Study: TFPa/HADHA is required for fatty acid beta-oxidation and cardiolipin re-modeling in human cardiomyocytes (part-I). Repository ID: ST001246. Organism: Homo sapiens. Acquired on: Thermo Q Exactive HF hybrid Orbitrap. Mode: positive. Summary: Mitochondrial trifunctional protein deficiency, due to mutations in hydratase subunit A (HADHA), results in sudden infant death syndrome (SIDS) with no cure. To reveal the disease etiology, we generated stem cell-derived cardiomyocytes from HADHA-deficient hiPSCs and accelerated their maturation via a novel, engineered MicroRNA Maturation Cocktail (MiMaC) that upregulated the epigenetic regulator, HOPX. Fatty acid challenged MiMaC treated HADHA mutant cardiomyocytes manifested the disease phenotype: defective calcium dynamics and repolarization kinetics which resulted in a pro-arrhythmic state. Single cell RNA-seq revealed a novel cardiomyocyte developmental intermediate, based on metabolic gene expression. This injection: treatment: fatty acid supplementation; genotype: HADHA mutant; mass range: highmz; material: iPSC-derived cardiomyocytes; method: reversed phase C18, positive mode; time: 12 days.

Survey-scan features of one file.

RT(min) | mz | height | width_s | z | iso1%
6.81 | 1548.1982 | 5.8e4 | 4 | 1 | 104
6.81 | 1648.3589 | 5.0e4 | 3 | 1 | 48
6.81 | 1366.9011 | 1.8e5 | 4 | 1 | 41
6.81 | 1585.2758 | 6.9e4 | 3 | 1 | 39
6.81 | 1338.0829 | 6.3e4 | 4 | 1 | 97
6.81 | 1219.0925 | 5.1e4 | 3 | 1 | 88
6.81 | 1606.2525 | 4.3e4 | 2 | 1 | 118
6.81 | 1419.8239 | 1.8e5 | 4 | 1 | 80
6.81 | 1479.2078 | 9.9e4 | 3 | - | -
6.81 | 1477.7829 | 5.8e4 | 3 | 1 | 73
6.81 | 1316.0807 | 4.5e4 | 5 | 1 | 29
6.82 | 1647.3516 | 5.3e4 | 5 | - | -
6.83 | 1211.0841 | 3.5e5 | 3 | 1 | 69
6.83 | 1477.2031 | 2.0e5 | 3 | 1 | 102
6.83 | 1600.1626 | 1.2e5 | 5 | 1 | 105
6.83 | 1451.1925 | 7.8e4 | 3 | 1 | 107
6.83 | 1471.1096 | 4.8e4 | 3 | 1 | 90
6.83 | 1480.2109 | 4.8e4 | 3 | - | -
6.83 | 1402.1659 | 4.4e4 | 2 | 1 | 50
6.84 | 1642.3400 | 6.5e5 | 4 | 1 | 108
6.84 | 1556.2013 | 4.7e5 | 4 | 1 | 105
6.84 | 1578.1830 | 2.2e5 | 4 | 1 | 85
6.84 | 1287.1182 | 1.6e5 | 3 | - | -
6.84 | 1321.8726 | 1.5e5 | 4 | 1 | 80
6.84 | 1636.2435 | 1.1e5 | 4 | 1 | 91
6.84 | 1356.9095 | 9.9e4 | 4 | 1 | 69
6.84 | 1622.1432 | 8.5e4 | 5 | 1 | 81
6.84 | 1629.2395 | 6.1e4 | 3 | - | -
6.84 | 1449.1171 | 5.7e4 | 4 | 1 | 54
6.84 | 1621.3392 | 4.9e4 | 5 | 1 | 80
6.84 | 1592.2914 | 3.5e5 | 3 | 1 | 107
6.84 | 1614.2661 | 2.3e5 | 3 | 1 | 111
6.84 | 1568.2556 | 7.0e4 | 2 | - | -
6.85 | 1616.3296 | 6.0e5 | 3 | 1 | 106
6.85 | 1426.2376 | 3.6e5 | 3 | 1 | 56
6.85 | 1453.1950 | 2.7e5 | 3 | 1 | 104
6.85 | 1447.1072 | 1.0e5 | 4 | - | -
6.85 | 1378.8419 | 7.3e4 | 4 | 1 | 47
6.85 | 1594.1564 | 4.7e4 | 5 | - | -
6.85 | 1581.1935 | 4.4e4 | 5 | - | -
6.85 | 1268.0765 | 5.7e4 | 3 | - | -
6.85 | 1213.0242 | 5.4e4 | 3 | - | -
6.86 | 1266.0708 | 6.3e5 | 4 | 1 | 32
6.86 | 1210.1391 | 2.8e5 | 3 | 1 | 72
6.86 | 1604.1974 | 1.9e5 | 4 | 1 | 86
6.86 | 1602.1548 | 1.1e5 | 5 | 1 | 83
6.86 | 1377.8376 | 8.8e4 | 4 | - | -
6.86 | 1448.1109 | 8.0e4 | 4 | - | -
6.86 | 1456.2069 | 6.3e4 | 3 | 1 | 49
6.86 | 1650.1725 | 6.2e4 | 5 | - | -
6.86 | 1428.2526 | 5.8e4 | 2 | - | -
6.86 | 1425.1210 | 4.7e4 | 4 | 1 | 83
6.86 | 1594.6758 | 4.5e4 | 2 | - | -
6.86 | 1376.1783 | 4.3e4 | 3 | 1 | 87
6.86 | 1595.1626 | 4.2e4 | 4 | 1 | 127
6.87 | 1608.1663 | 5.7e5 | 4 | 1 | 116
6.87 | 1631.1504 | 3.3e5 | 4 | 1 | 52
6.87 | 1582.2162 | 3.2e5 | 4 | 1 | 94
6.87 | 1400.2253 | 2.8e5 | 3 | 1 | 78
6.87 | 1427.1656 | 2.0e5 | 4 | 1 | 129
6.87 | 1590.3001 | 1.7e5 | 3 | 1 | 130
6.87 | 1586.6900 | 1.2e5 | 3 | 1 | 80
6.87 | 1597.6784 | 1.1e5 | 3 | 2 | 125
6.87 | 1626.1753 | 1.0e5 | 4 | 1 | 90
6.87 | 1236.1554 | 9.8e4 | 3 | 1 | 31
6.87 | 1613.2119 | 8.7e4 | 3 | - | -
6.87 | 1688.1032 | 7.6e4 | 4 | - | -
6.87 | 1624.1332 | 6.7e4 | 5 | 1 | 70
6.87 | 1619.6570 | 6.0e4 | 3 | 2 | 154
6.87 | 1617.6668 | 5.9e4 | 2 | - | -
6.87 | 1398.1618 | 5.9e4 | 3 | 1 | 80
6.87 | 1620.3288 | 5.7e4 | 4 | - | -
6.87 | 1989.4835 | 5.2e4 | 4 | 1 | 74
6.87 | 1634.1626 | 5.1e4 | 5 | - | -
6.87 | 1618.1588 | 4.6e4 | 1 | 1 | 93
6.87 | 1998.9877 | 4.4e4 | 2 | - | -
6.87 | 1691.1113 | 4.3e4 | 4 | 1 | 102
6.87 | 1655.2368 | 4.1e4 | 4 | - | -
6.87 | 1608.6674 | 1.0e5 | 3 | 1 | 74
6.87 | 1628.2099 | 9.9e4 | 3 | 1 | 96
6.87 | 1585.2835 | 4.9e4 | 2 | - | -
6.87 | 1595.6932 | 4.9e4 | 3 | 1 | 77
6.87 | 1572.1567 | 4.1e4 | 4 | 1 | 93
6.88 | 1630.1439 | 3.2e5 | 4 | - | -
6.88 | 1591.2143 | 1.2e5 | 4 | - | -
6.88 | 1988.4917 | 5.5e4 | 3 | - | -
6.88 | 1607.7105 | 5.3e4 | 3 | - | -
6.88 | 1221.1079 | 8.8e4 | 3 | 1 | 92
6.88 | 1689.1092 | 8.3e4 | 3 | - | -
6.88 | 1633.1450 | 7.0e4 | 4 | - | -
6.88 | 1584.2850 | 6.5e4 | 2 | - | -
6.88 | 1635.1805 | 5.4e4 | 3 | - | -
6.88 | 1651.1827 | 5.0e4 | 4 | 1 | 77
6.88 | 1592.1977 | 4.4e4 | 1 | - | -
6.88 | 1654.2353 | 4.2e4 | 5 | - | -
6.88 | 1444.1995 | 4.1e4 | 2 | 1 | 106
6.89 | 1605.2632 | 4.4e4 | 2 | 1 | 150
6.89 | 1690.1092 | 6.5e4 | 5 | - | -
6.89 | 1262.1741 | 1.2e5 | 2 | 1 | 58
6.89 | 1452.2615 | 7.0e4 | 3 | 1 | 85
6.90 | 1315.8637 | 8.9e4 | 5 | 1 | 71
6.91 | 1289.1336 | 4.5e5 | 4 | 1 | 89
6.91 | 1293.8812 | 9.5e4 | 5 | 1 | 85
6.91 | 1313.1381 | 5.5e4 | 3 | - | -
6.91 | 1246.1809 | 5.5e4 | 3 | 1 | 81
6.93 | 1337.8465 | 4.2e4 | 4 | 1 | 79
6.93 | 1314.2091 | 3.9e5 | 3 | 1 | 80
6.93 | 1264.1250 | 1.2e5 | 4 | 1 | 38
6.94 | 1288.1930 | 1.9e5 | 3 | - | -
6.95 | 1289.2000 | 6.8e4 | 2 | - | -
6.95 | 1316.1447 | 4.1e4 | 5 | - | -
6.98 | 1213.7682 | 4.6e4 | 18 | - | -
7.04 | 1216.7494 | 1.1e5 | 4 | 1 | 63
7.04 | 1274.7087 | 4.1e4 | 4 | 1 | 73
7.08 | 1220.3509 | 1.3e5 | 3 | 1 | 120
7.10 | 1315.1515 | 4.6e4 | 4 | - | -
7.10 | 1316.0877 | 4.6e4 | 3 | 1 | 108
7.20 | 1257.4562 | 4.3e4 | 4 | - | -
7.21 | 1667.3919 | 1.3e5 | 3 | 1 | 92
7.21 | 1671.3137 | 7.2e4 | 3 | 1 | 97
7.21 | 1618.2690 | 6.9e4 | 4 | - | -
7.21 | 1635.3575 | 6.6e4 | 2 | - | -
7.21 | 1693.2940 | 6.5e4 | 3 | 1 | 102
7.21 | 1678.4059 | 8.0e4 | 3 | 1 | 125
7.21 | 1595.2814 | 7.3e4 | 4 | 1 | 114
7.21 | 1258.0402 | 6.5e4 | 3 | - | -
7.22 | 1649.3385 | 1.0e5 | 3 | 1 | 77
7.22 | 1811.4305 | 8.8e4 | 3 | 1 | 120
7.22 | 1657.4196 | 6.7e4 | 3 | 1 | 44
7.22 | 1617.2650 | 6.2e4 | 4 | - | -
7.22 | 1469.2479 | 5.9e4 | 3 | 1 | 35
7.22 | 1662.3687 | 5.5e4 | 2 | - | -
7.22 | 1573.2975 | 5.4e4 | 4 | - | -
7.22 | 1309.5078 | 5.0e4 | 3 | - | -
7.22 | 1337.9843 | 4.2e4 | 3 | 2 | 118
7.22 | 1682.8635 | 1.2e5 | 2 | - | -
7.22 | 1258.5414 | 9.0e4 | 3 | 2 | 101
7.22 | 1770.3002 | 6.4e4 | 3 | 1 | 60
7.22 | 1680.4089 | 5.9e4 | 2 | - | -
7.22 | 1695.3748 | 4.7e4 | 2 | 1 | 82
7.22 | 1270.9954 | 4.2e4 | 1 | - | -
7.23 | 1468.2415 | 5.5e4 | 3 | - | -
7.23 | 1636.8413 | 5.2e4 | 3 | 2 | 119
7.23 | 1361.4498 | 5.1e4 | 4 | 2 | 125
7.23 | 1300.4771 | 5.1e4 | 3 | - | -
7.23 | 1778.2583 | 4.6e4 | 3 | 1 | 96
7.23 | 1695.8812 | 4.5e4 | 3 | - | -
7.23 | 1638.3502 | 4.3e4 | 3 | - | -
7.23 | 1287.5208 | 1.5e5 | 3 | 2 | 124
7.23 | 1681.3627 | 1.3e5 | 3 | 1 | 161
7.23 | 1681.8628 | 1.0e5 | 3 | 2 | 209
7.23 | 1737.3552 | 5.8e4 | 3 | 1 | 90
7.23 | 1641.8933 | 5.5e4 | 2 | 2 | 105
7.23 | 1245.0317 | 6.7e5 | 3 | 2 | 158
7.23 | 1274.0112 | 3.9e5 | 3 | 2 | 139
7.23 | 1652.8835 | 1.9e5 | 2 | 1 | 84
7.23 | 1710.3411 | 1.8e5 | 3 | 1 | 108
7.23 | 1302.9910 | 1.8e5 | 3 | 2 | 149
7.23 | 1621.2983 | 1.3e5 | 4 | 1 | 100
7.23 | 1599.3149 | 1.1e5 | 3 | 1 | 92
7.23 | 1597.2899 | 8.2e4 | 3 | 1 | 74
7.23 | 1346.9823 | 8.0e4 | 4 | - | -
7.23 | 1643.2818 | 7.5e4 | 5 | 1 | 111
7.23 | 1619.2742 | 7.2e4 | 4 | 1 | 72
7.23 | 1279.0293 | 6.6e4 | 2 | 2 | 160
7.23 | 1659.3805 | 6.4e4 | 3 | 1 | 113
7.23 | 1240.4836 | 6.1e4 | 3 | 2 | 140
7.23 | 1637.8450 | 5.8e4 | 2 | - | -
7.23 | 1710.8426 | 5.8e4 | 3 | 1 | 130
7.23 | 1635.3295 | 5.4e4 | 2 | 2 | 115
7.23 | 1315.9978 | 5.3e4 | 4 | 2 | 205
7.23 | 1780.2491 | 5.1e4 | 3 | 1 | 79
7.23 | 1720.3592 | 5.0e4 | 2 | 1 | 95
7.23 | 1269.4619 | 4.8e4 | 4 | 2 | 107
7.23 | 1242.5224 | 4.8e4 | 2 | - | -
7.23 | 1624.8366 | 4.4e4 | 3 | 2 | 146
7.23 | 1768.3007 | 4.3e4 | 3 | 1 | 107
7.23 | 1282.9753 | 4.1e4 | 3 | 2 | 104
7.23 | 1510.2551 | 5.5e5 | 3 | 1 | 105
7.23 | 1346.4807 | 1.1e5 | 3 | 1 | 54
7.23 | 1271.5035 | 7.7e4 | 3 | 2 | 110
7.23 | 1375.9616 | 6.3e4 | 3 | 2 | 84
7.23 | 1466.2283 | 6.1e4 | 2 | 1 | 100
7.23 | 1228.4796 | 5.7e4 | 4 | 2 | 84
7.23 | 1574.3023 | 5.1e4 | 4 | 1 | 109
7.23 | 1300.9729 | 4.6e4 | 3 | 2 | 99
7.23 | 1338.9904 | 4.4e4 | 3 | - | -
7.23 | 1536.2709 | 4.3e4 | 4 | 1 | 117
7.23 | 1799.2804 | 4.1e4 | 3 | - | -
7.23 | 1330.4476 | 4.1e4 | 3 | - | -
7.24 | 1360.9501 | 5.1e4 | 4 | - | -
7.25 | 1484.2395 | 4.2e5 | 2 | 1 | 91
7.26 | 1316.1023 | 1.1e5 | 3 | 1 | 87
7.26 | 1342.1179 | 1.1e5 | 3 | 1 | 96
7.26 | 1368.1336 | 4.6e4 | 3 | 1 | 92
7.27 | 1318.1061 | 4.6e4 | 3 | 1 | 35
7.36 | 1201.0781 | 1.5e5 | 3 | 1 | 54
7.36 | 1391.9438 | 1.1e5 | 4 | 1 | 72
7.36 | 1342.0155 | 9.7e4 | 4 | 1 | 82
7.36 | 1279.0335 | 5.2e4 | 3 | - | -
